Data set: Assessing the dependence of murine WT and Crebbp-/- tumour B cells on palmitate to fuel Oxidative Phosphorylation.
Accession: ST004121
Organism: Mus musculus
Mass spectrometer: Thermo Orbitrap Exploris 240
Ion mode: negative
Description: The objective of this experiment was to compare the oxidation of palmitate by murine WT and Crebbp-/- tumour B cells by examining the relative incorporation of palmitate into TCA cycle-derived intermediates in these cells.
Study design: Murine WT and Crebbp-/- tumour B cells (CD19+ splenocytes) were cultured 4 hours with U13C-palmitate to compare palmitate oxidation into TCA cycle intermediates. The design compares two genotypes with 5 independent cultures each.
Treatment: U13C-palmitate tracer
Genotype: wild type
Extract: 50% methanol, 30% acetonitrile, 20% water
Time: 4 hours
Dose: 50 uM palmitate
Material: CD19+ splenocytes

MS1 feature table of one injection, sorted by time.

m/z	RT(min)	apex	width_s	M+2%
164.000	7.61	1.2e5	25	-
537.141	7.61	8.5e4	8	-
601.232	7.61	4.8e4	9	-
164.035	7.61	4.3e4	55	-
243.966	7.61	4.0e4	11	-
375.950	7.63	2.0e5	13	16
298.114	7.63	4.6e4	12	-
166.051	7.63	4.4e4	21	-
353.043	7.64	5.3e4	9	-
229.972	7.64	3.9e4	9	-
421.168	7.66	5.4e4	10	-
269.964	7.66	4.2e4	8	-
328.156	7.66	3.8e4	40	-
170.102	7.66	3.8e4	40	-
87.009	7.68	3.9e5	405	-
272.019	7.68	6.3e4	9	-
288.076	7.68	5.9e4	7	-
97.030	7.68	4.7e4	119	-
167.054	7.68	4.1e4	16	-
145.062	7.69	5.6e5	3	-
206.047	7.69	3.1e5	11	-
154.947	7.69	2.0e5	10	-
173.958	7.69	1.4e5	8	-
108.012	7.69	7.6e4	8	-
343.063	7.69	6.9e4	9	-
240.022	7.69	5.7e4	10	-
312.011	7.69	4.6e4	6	-
222.915	7.69	4.2e4	6	-
377.142	7.71	2.4e5	11	-
281.978	7.71	8.3e4	7	-
208.935	7.71	7.8e4	12	-
305.994	7.71	6.5e4	7	-
122.968	7.71	5.2e4	11	-
290.029	7.71	4.8e4	9	-
319.100	7.71	4.5e4	8	-
156.943	7.71	4.1e4	12	-
220.936	7.71	3.8e4	9	-
298.914	7.71	3.7e4	8	-
210.932	7.71	3.6e4	10	-
232.925	7.72	1.7e5	9	-
